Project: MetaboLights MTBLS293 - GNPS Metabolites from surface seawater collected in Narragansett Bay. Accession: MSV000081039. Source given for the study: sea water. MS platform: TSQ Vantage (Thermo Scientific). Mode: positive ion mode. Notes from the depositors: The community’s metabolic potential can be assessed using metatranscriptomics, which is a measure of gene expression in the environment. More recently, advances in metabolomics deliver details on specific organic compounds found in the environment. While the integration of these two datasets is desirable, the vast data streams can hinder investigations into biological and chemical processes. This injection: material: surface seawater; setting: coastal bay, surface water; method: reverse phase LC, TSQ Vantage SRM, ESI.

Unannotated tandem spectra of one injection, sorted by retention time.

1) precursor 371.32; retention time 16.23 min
large (>40%): 129.00,146.98,259.01
medium (10-40%): 111.00,237.01,240.66,241.20,299.25,311.36,318.13,325.14,353.18
small (<10%): 151.11,172.02,198.03,201.09,220.24,224.07,264.23,278.00,279.37,282.24,291.38,300.26,335.65,336.28,347.43,354.15

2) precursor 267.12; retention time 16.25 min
large (>40%): 225.71,249.17,267.21
medium (10-40%): 154.84,175.06,185.27,195.28,210.49,221.08,225.10,231.36,240.35,250.98,252.06
small (<10%): 94.96,100.04,121.00,147.17,153.25,181.93,203.22,204.00,206.82,209.07,211.17,217.35,239.07,254.93

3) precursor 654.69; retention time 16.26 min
large (>40%): 557.20,594.89,595.49,619.13,637.27
medium (10-40%): 416.79,485.29,563.36,608.87,636.05
small (<10%): 391.25,409.46,567.00,608.00,639.00

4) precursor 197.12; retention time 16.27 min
large (>40%): 134.97,179.09
medium (10-40%): 161.09
small (<10%): 107.09,132.95,140.96,150.96,155.11,155.89,177.10,188.43,197.25

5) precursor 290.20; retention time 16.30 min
large (>40%): 273.19
medium (10-40%): 142.75,157.12,179.26,205.27,229.19,245.84,250.00,255.09,268.01
small (<10%): 95.26,108.78,117.00,120.98,143.95,163.19,170.99,175.16,185.13,201.30,207.33,209.32,215.05,231.20,232.69,235.00,244.91,272.20

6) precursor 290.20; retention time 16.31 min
large (>40%): 245.05
medium (10-40%): 272.94,281.23
small (<10%): 129.74,200.22,208.21,213.16,218.04,227.16,231.09,249.08,266.99,268.99,272.19,290.29

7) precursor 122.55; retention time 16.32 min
large (>40%): 78.95,101.35
medium (10-40%): 93.92,95.15,102.00,104.93,110.46
small (<10%): 79.87,88.04,103.88

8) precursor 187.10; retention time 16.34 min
large (>40%): 110.89,128.95
medium (10-40%): 100.96,145.86,169.05
small (<10%): 83.02,84.87,87.93,96.95,114.93,123.05,124.89,130.16,141.08,142.96,144.88,154.91,163.88,187.05

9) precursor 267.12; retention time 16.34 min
large (>40%): 247.78,250.07
medium (10-40%): 125.08,153.11,166.09,173.37,194.09,208.09,215.12,222.45,225.15,226.88,239.23,249.21,251.14
small (<10%): 96.00,120.83,151.00,155.00,182.17,197.05,221.04,223.05,231.97,245.17,267.42

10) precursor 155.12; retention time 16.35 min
large (>40%): 73.02,137.01,155.11
medium (10-40%): 92.94,95.03,109.13,113.09,113.84,126.86,134.14,143.55
small (<10%): 59.01,82.95,85.01,95.95,97.03,98.89,110.85,112.11,122.71,142.01

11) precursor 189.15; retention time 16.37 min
large (>40%): 128.98,147.96,156.94,170.98
medium (10-40%): 114.89,147.05,179.41
small (<10%): 58.96,80.90,82.97,97.33,105.13,107.08,112.87,118.87,130.86,133.03,144.98,161.19,165.93,167.77,171.83,174.19,180.14,189.17

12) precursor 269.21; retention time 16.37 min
large (>40%): 251.09
medium (10-40%): 233.09,269.19
small (<10%): 99.19,137.09,155.06,174.89,179.17,195.19,213.15,214.78,222.92,225.24,226.37,227.29,252.31

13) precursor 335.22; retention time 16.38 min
large (>40%): 299.19,317.17
medium (10-40%): 149.10,221.12,263.11,281.21,289.11,292.79,335.11
small (<10%): 109.03,117.05,133.00,157.26,163.09,174.67,179.34,196.94,199.17,215.16,260.93,270.18,275.22,277.29,282.89,287.23,293.62,294.79,317.83

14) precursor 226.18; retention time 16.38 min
large (>40%): 184.86,208.14,226.24
medium (10-40%): 163.05,170.22,205.37
small (<10%): 66.76,82.94,100.13,105.03,112.22,120.15,128.06,130.99,135.14,139.07,142.30,144.13,145.17,168.11,176.31,180.19,181.03,184.13,190.18,198.25,209.22,210.20

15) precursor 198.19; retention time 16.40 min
large (>40%): 157.97
medium (10-40%): 68.99,84.04,110.95,180.98
small (<10%): 69.96,80.98,83.05,85.93,94.13,94.98,96.14,97.98,101.14,107.05,114.08,121.07,122.03,139.15,143.17,153.16,157.09,164.04,171.06,178.67,182.15,187.35,198.29

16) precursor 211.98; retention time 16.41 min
large (>40%): 170.60,178.14,194.03,212.13
medium (10-40%): 106.93,140.90,169.91,174.04,186.61,193.19,194.99
small (<10%): 81.20,86.09,111.20,119.99,130.00,136.21,137.06,147.20,153.14,156.38,165.13,166.08,167.13,169.28,175.95,188.36,202.16

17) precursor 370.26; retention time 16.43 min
large (>40%): 196.85,299.30,317.08,328.13,335.32,352.24
medium (10-40%): 161.18,171.08,179.01,219.14,222.05,265.08,281.09,311.35,313.26,321.21,324.74,327.17,334.18,334.80,343.38,352.95,370.53
small (<10%): 239.40,287.93,314.66,360.98,361.86

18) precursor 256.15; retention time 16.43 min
large (>40%): 179.07,238.72
medium (10-40%): 83.13,130.06,194.06,214.07,215.03,238.04,239.41,256.14
small (<10%): 80.95,95.02,156.09,163.35,171.03,174.21,183.00,185.14,190.89,197.19,198.19,199.18,212.25,227.18,227.95,232.81,235.50,241.01

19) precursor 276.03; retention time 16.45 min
large (>40%): 234.99,258.05
medium (10-40%): 259.07,276.20
small (<10%): 115.60,121.06,136.36,165.18,194.12,211.03,215.23,215.89,218.04,220.15,221.05,223.27,230.19,234.38,244.20,248.33,252.66,257.14

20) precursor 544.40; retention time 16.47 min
large (>40%): 527.29
medium (10-40%): 469.10,526.77
small (<10%): 217.17,221.12,223.08,257.26,277.11,312.32,335.04,387.40,392.48,426.86,446.75,467.31,484.57,490.92,494.40,509.08,523.32

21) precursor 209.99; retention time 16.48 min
large (>40%): 127.10,168.83
medium (10-40%): 154.13,173.51,174.03,192.12,194.12,210.19
small (<10%): 84.03,99.99,111.16,125.88,128.00,129.14,138.05,149.94,151.07,163.22,164.22,166.91,178.06,182.23,186.89,187.61,189.12,193.00

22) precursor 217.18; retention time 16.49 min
large (>40%): 171.00,175.02,176.02,199.03,217.11
medium (10-40%): 72.99,80.94,126.98,145.04,147.05,154.94,156.97,158.06,158.75,174.06,182.44,187.38,196.35,202.24,207.38
small (<10%): 95.04,105.04,118.02,123.14,128.99,143.12,188.67,197.18

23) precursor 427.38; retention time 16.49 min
large (>40%): 269.10
medium (10-40%): 128.98,251.39,268.54,287.11,315.11,409.33
small (<10%): 140.86,188.81,241.15,247.34,282.98,301.45,316.18,321.28,332.91,333.91,348.95,369.32,381.11,384.20,385.71,388.94,391.09,418.03

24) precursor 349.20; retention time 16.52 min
large (>40%): 331.20
medium (10-40%): 241.31,262.25,313.24
small (<10%): 116.99,137.03,145.01,149.03,157.05,179.18,182.34,197.06,199.24,201.27,205.11,209.17,237.18,238.21,242.89,248.24,251.31,258.86,260.40,276.91,293.09,295.36,304.24,312.69

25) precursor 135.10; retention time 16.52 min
large (>40%): 72.92,88.90,116.93
small (<10%): 92.93,107.08,114.25,117.86,134.98

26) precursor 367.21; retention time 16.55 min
large (>40%): 349.18
medium (10-40%): 201.13,237.19,294.97,313.22,331.25,348.25,349.87
small (<10%): 129.03,158.94,161.20,233.16,238.92,251.13,254.95,261.57,266.62,267.31,275.12,285.15,297.18,307.88,324.91,332.14,339.39

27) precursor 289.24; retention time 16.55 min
large (>40%): 231.04,247.84,271.06
medium (10-40%): 108.92,189.14,216.20,220.47,229.33,233.18,246.56,247.22,253.25,289.12
small (<10%): 120.76,128.00,145.00,163.73,167.97,170.13,187.00,190.94,201.30,211.20,241.26,262.07,269.87,270.41,272.06

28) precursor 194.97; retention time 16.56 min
large (>40%): 153.93
medium (10-40%): 134.91,177.11
small (<10%): 57.90,88.89,133.07,135.98,138.09,149.02,153.02,163.03,166.15,171.86,174.42,195.01

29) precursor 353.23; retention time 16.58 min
large (>40%): 335.19
medium (10-40%): 272.23,299.05,317.26
small (<10%): 123.39,129.98,131.22,151.34,157.09,195.02,214.96,217.07,225.27,237.18,240.97,243.29,244.00,247.42,279.17,281.09,284.38,293.04,307.24,310.93,311.53,312.06,322.70,353.03

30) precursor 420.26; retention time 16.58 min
large (>40%): 402.21
medium (10-40%): 274.12,295.06,310.96,370.85,379.04,385.18,388.46,395.14,401.33
small (<10%): 211.11,232.09,237.95,249.12,279.50,289.24,353.20,360.96,362.00,373.20,375.21,383.42,384.22,403.21

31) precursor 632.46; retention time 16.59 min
large (>40%): 613.83,615.17
medium (10-40%): 221.08,553.17,578.51
small (<10%): 233.04,271.67,313.29,321.37,397.20,415.03,481.22,534.41,570.20,572.65,614.35,615.71

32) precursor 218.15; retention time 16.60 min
large (>40%): 126.00,142.99,145.09,169.04,187.08
medium (10-40%): 90.92,104.89,113.91,159.01,176.09,176.89,218.11
small (<10%): 80.99,100.00,140.06,141.17,160.13,162.07,189.97,197.26,200.07,201.08

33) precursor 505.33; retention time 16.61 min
large (>40%): 505.27
medium (10-40%): 193.16,389.27
small (<10%): 273.12,288.24,304.86,320.75,321.33,385.50,429.46,430.28,445.30,447.32,452.69,459.44,461.15,464.01,487.08,496.16

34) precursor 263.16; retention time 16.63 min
large (>40%): 146.97,159.07,161.02,185.07,189.07,203.07,207.05,245.17
medium (10-40%): 118.99,133.06,135.01,142.83,144.99,157.04,163.00,170.01,173.15,175.03,199.04,209.23,217.02,218.16,227.15
small (<10%): 171.11,179.08,187.09,201.12,221.23

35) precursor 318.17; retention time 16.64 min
large (>40%): 300.20
medium (10-40%): 113.94,177.11,203.07,205.07,217.20,234.20,262.11,273.28,301.13
small (<10%): 112.42,121.13,166.15,171.12,176.12,189.06,219.25,237.90,247.27,259.13,260.28,272.02,274.15,276.84,278.24,282.08,290.14,318.26

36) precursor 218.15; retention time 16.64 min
large (>40%): 146.10,177.04,187.18,188.07,203.12
medium (10-40%): 90.93,114.10,126.09,127.13,135.01,142.99,143.99,144.94,159.17,160.14,169.12,170.06,172.98,176.05,201.15,218.06
small (<10%): 92.07,132.08,140.99,153.24,161.06,190.78,198.24

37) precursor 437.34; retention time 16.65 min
large (>40%): 391.06,392.20
medium (10-40%): 379.23,394.47,401.06,407.22,419.28
small (<10%): 159.00,177.95,219.08,221.08,245.20,355.45,362.91,367.15,374.18,377.07,393.01,395.96,405.05,437.37

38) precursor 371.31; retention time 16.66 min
large (>40%): 128.87,147.00,259.09
medium (10-40%): 240.91,300.14,322.66,352.90,353.43
small (<10%): 140.18,144.00,189.27,206.96,228.04,253.17,258.24,262.34,282.05,290.12,311.19,312.19,318.03,325.00,329.89,339.11,339.95,344.08,354.31,355.26

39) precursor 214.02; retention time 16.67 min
large (>40%): 181.91
medium (10-40%): 167.84,172.95,195.17,214.04
small (<10%): 87.87,119.02,120.87,135.24,153.88,157.89,161.13,163.22,170.37,170.99,178.06,179.14,186.14,193.34,196.23,197.11

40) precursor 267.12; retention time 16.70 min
large (>40%): 231.23,249.06
medium (10-40%): 99.88,136.00,150.97,171.43,190.10,207.26,209.12,211.18,220.82,224.85,225.81,239.32,243.94,249.89,267.28
small (<10%): 113.03,125.05,133.06,140.90,146.99,161.13,173.03,216.86,236.99,246.28,258.18

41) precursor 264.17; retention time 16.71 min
large (>40%): 186.15,228.02,235.99,246.22,264.13
medium (10-40%): 106.94,147.02,148.16,159.23,159.91,162.38,163.97,170.98,174.07,176.23,177.15,188.15,189.99,202.13,204.20,208.00,210.33,218.13,219.16,222.08,223.08,245.55
small (<10%): 185.16

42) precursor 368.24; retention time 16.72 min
large (>40%): 315.03,327.04,333.08
medium (10-40%): 185.17,199.94,238.12,284.91,297.18,322.39,347.58,350.13,350.71,351.21
small (<10%): 153.45,169.24,173.41,197.96,227.32,231.23,250.15,260.98,307.82,309.04,315.60,323.18,331.70,340.28,345.37

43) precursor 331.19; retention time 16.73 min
large (>40%): 271.16,313.12
medium (10-40%): 150.99,264.02,290.06,295.39,331.28
small (<10%): 107.07,167.18,173.08,175.03,180.20,191.09,203.00,217.01,249.14,250.65,253.09,267.15,268.87,270.31,275.24,277.10,285.19,299.08,303.28,313.84,317.29

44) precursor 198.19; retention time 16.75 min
large (>40%): 157.99
medium (10-40%): 156.97,181.10
small (<10%): 66.99,68.99,78.93,81.06,83.01,83.94,93.07,93.94,95.02,96.11,97.06,97.97,99.89,101.28,106.89,110.95,117.01,125.94,129.06,135.35,163.15,171.18,178.30

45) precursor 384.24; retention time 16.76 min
large (>40%): 295.19,313.13,330.99,342.84,349.10,366.85
medium (10-40%): 241.04,249.16,267.38,274.88,285.31,289.27,348.34,365.91,375.28
small (<10%): 177.03,191.03,197.03,212.20,232.97,238.98,253.39,302.25,303.25,320.94,323.99,332.29,339.08

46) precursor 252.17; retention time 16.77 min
large (>40%): 207.26,210.94,228.79,234.95,252.27
medium (10-40%): 117.21,148.08,172.96,178.08,182.20,188.06,192.18,192.99,195.12,234.16,237.14,240.34
small (<10%): 118.24,133.99,169.96,189.50,196.17,197.04,198.54,202.20,210.19,212.04,250.64

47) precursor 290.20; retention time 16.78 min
large (>40%): 272.05,290.09
medium (10-40%): 218.05,232.28,234.12,243.94,245.26,248.90,259.90,261.88,272.97
small (<10%): 107.95,168.10,190.05,203.36,207.14,213.21,216.28,218.56,221.22,230.23,230.96,246.15,254.79,262.45,263.24,266.61,268.80

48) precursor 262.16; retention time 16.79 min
large (>40%): 220.10,245.05
medium (10-40%): 215.96,244.12,262.28
small (<10%): 86.89,138.20,188.06,190.12,201.43,206.12,214.10,216.93,220.79,233.43,234.13,238.50,239.26,252.65

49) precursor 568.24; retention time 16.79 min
large (>40%): 533.17
medium (10-40%): 385.11,549.22,558.84
small (<10%): 215.91,242.26,262.89,307.24,311.30,356.24,370.36,375.20,418.99,443.10,461.11,500.34,509.31,514.86,525.38,532.40,536.45,549.95,551.20

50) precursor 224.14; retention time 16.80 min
large (>40%): 182.96,207.09
medium (10-40%): 165.04,177.93,181.27,203.05,206.13,224.15
small (<10%): 93.08,107.18,120.96,125.06,148.13,154.28,164.17,176.99,178.99,187.00,188.05,189.30,191.11,192.32,203.64,205.31,212.09,212.84,215.09

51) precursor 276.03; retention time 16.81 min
large (>40%): 234.87
medium (10-40%): 248.21,255.62,258.03,259.00,266.63,268.14,276.14
small (<10%): 168.00,169.00,173.28,183.21,184.79,189.16,193.18,196.96,216.05,217.36,229.17,234.01,239.31,261.10
